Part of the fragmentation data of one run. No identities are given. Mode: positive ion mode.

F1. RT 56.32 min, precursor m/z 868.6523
810.768 100
683.753 31
850.638 14
809.684 11
805.726 6
564.343 5
808.693 4

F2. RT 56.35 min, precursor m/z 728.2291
587.573 100
364.279 70
365.246 50
669.513 28
709.606 23
710.735 16
366.233 13
363.218 13
586.581 9
651.133 8
391.412 6
390.325 6
668.599 5

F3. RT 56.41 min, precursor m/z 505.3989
447.288 100
184.072 73
266.286 58
109.101 56
163.014 55
446.278 53
95.085 48
417.041 39
179.970 37
160.826 37
94.920 36
498.924 33

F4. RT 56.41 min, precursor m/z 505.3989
487.446 100
460.398 32
447.357 30
446.338 26
488.364 19
489.145 17
283.053 15
364.303 14
407.301 13
417.070 12
445.371 10
469.411 9
281.129 9
403.428 7

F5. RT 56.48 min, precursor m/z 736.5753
184.073 100
185.077 25
186.077 10

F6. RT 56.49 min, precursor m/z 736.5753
183.994 100
184.983 30
185.980 13

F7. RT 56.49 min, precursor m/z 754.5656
390.308 100
391.311 73
389.305 48
146.982 38
571.469 36
365.264 17
695.445 16
549.483 15
364.261 15
184.073 14
267.287 9
266.284 9
95.085 7
366.268 7

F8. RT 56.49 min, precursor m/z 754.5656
365.263 100
364.268 77
366.266 47
390.323 46
736.628 39
391.290 35
695.543 25
389.344 22
613.616 21

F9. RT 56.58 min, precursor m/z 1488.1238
754.725 100
810.664 79
885.692 39
786.721 39
898.706 35
728.590 35
1470.114 30
1048.549 28
734.628 25
573.620 23
784.685 22
753.784 20
756.666 18
752.654 18

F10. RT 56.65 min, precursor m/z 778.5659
393.330 100
390.300 83
392.333 69
394.325 49
760.630 45
386.324 33
389.361 31
387.326 23
385.331 18
637.620 16
759.625 8
391.252 5

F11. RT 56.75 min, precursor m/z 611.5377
283.255 100
356.063 88
279.251 84
355.063 76
284.234 41
357.072 37
593.571 35
311.282 24
255.218 18
594.387 11
281.166 9
312.263 9
578.260 9
277.199 8

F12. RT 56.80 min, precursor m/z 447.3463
289.162 100
141.074 81
307.188 35
85.101 19
99.086 16
149.033 6
431.095 6

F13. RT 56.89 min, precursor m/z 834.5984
774.613 100
775.591 69
184.022 62
776.611 24
650.617 13
651.661 11
773.695 10
649.605 9

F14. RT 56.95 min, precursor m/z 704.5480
365.274 100
364.312 67
366.244 53
686.617 41
340.316 28
391.296 20
341.288 18
339.308 16
392.283 14
390.290 10
184.008 8

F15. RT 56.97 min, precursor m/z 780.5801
184.073 100
390.308 23
146.982 17
597.484 16
104.107 15
391.312 14
389.306 12
575.503 7
132.102 5
293.304 4

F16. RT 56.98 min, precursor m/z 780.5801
391.252 100
390.283 89
392.240 43
762.593 28
639.597 21
389.341 18
721.508 17
761.595 7
393.303 5
183.936 5
394.282 4

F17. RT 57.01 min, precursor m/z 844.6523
786.661 100
659.650 96
826.622 40
183.987 30
703.685 22
801.624 15
785.538 13
661.619 8
682.737 8
827.899 7
740.514 6
747.090 6
656.587 6
585.402 6

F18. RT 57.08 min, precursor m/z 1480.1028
761.740 100
756.473 75
718.755 70
760.732 69
732.653 53
762.820 52
719.809 50
720.701 44
748.812 44
734.696 44
746.680 36
764.678 31
918.743 27
735.638 25

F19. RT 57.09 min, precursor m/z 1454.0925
735.638 100
734.675 94
719.677 77
718.691 64
720.720 60
736.710 45
748.650 41
750.494 25
1395.145 25
918.948 21
706.613 14
1395.770 13
733.500 13
1271.415 13

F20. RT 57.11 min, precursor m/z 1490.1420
756.671 100
786.621 21
970.640 14
772.672 13
788.592 12
1234.120 12
697.741 9
755.607 9
748.887 8
551.689 8
927.244 8
732.719 8
901.872 8
844.002 8

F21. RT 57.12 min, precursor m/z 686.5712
266.284 100
267.288 93
268.291 13
293.303 12
292.300 9
184.073 4

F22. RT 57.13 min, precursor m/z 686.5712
686.561 100
431.062 60
266.234 60
267.228 51
429.055 37
668.396 29
669.491 24
430.112 23
237.058 20
545.524 17
523.604 14
313.253 13
623.510 13
355.069 13

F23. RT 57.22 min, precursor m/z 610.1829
355.070 100
285.010 30
221.084 28
299.062 20
149.045 16
281.051 16
239.095 14
400.985 12
415.037 10
418.996 6
266.999 5
283.263 5
344.977 5

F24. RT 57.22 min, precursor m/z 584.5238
184.073 100
566.551 97
100.112 84
311.256 65
158.854 61
503.371 60
297.783 59
109.100 57
331.055 56
151.065 56
305.024 55
385.109 53

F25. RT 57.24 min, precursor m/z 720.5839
184.030 100
184.980 24
185.999 10
579.576 8
480.374 5
479.357 4

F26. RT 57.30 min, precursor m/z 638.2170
581.219 100
582.269 69
519.197 35
311.275 27
620.529 26
283.221 25
619.549 24
621.305 24
592.544 21
355.028 20
429.070 19
593.507 18
309.236 11
284.313 11

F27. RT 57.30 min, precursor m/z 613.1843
357.068 100
358.068 94
356.071 85
355.070 44
221.084 32
149.045 32
287.007 29
285.010 28
286.010 26
222.085 24
223.081 20
301.059 19
403.982 18
300.062 16

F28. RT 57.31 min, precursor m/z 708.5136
551.328 100
607.391 68
495.266 61
663.453 17
184.073 7

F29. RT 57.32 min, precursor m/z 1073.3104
1039.335 100
355.101 36
1038.425 25
429.092 22
357.110 15
503.192 14
281.099 12
431.159 12
356.131 9
430.186 8
447.271 8
505.166 8
504.151 7
341.040 7

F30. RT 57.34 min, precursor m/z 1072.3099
1037.200 100
355.028 45
429.098 31
503.098 23
280.984 16
340.993 11
445.056 10
371.056 10
577.115 8
266.906 6
1035.888 5

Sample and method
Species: Mus musculus
Instrument: LTQ Orbitrap Velos Pro
Run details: time: 1 days; treatment: mock inoculation (PBS); method: lipidomics LC-MS/MS positive mode, LTQ Orbitrap Velos Pro; material: lung
Data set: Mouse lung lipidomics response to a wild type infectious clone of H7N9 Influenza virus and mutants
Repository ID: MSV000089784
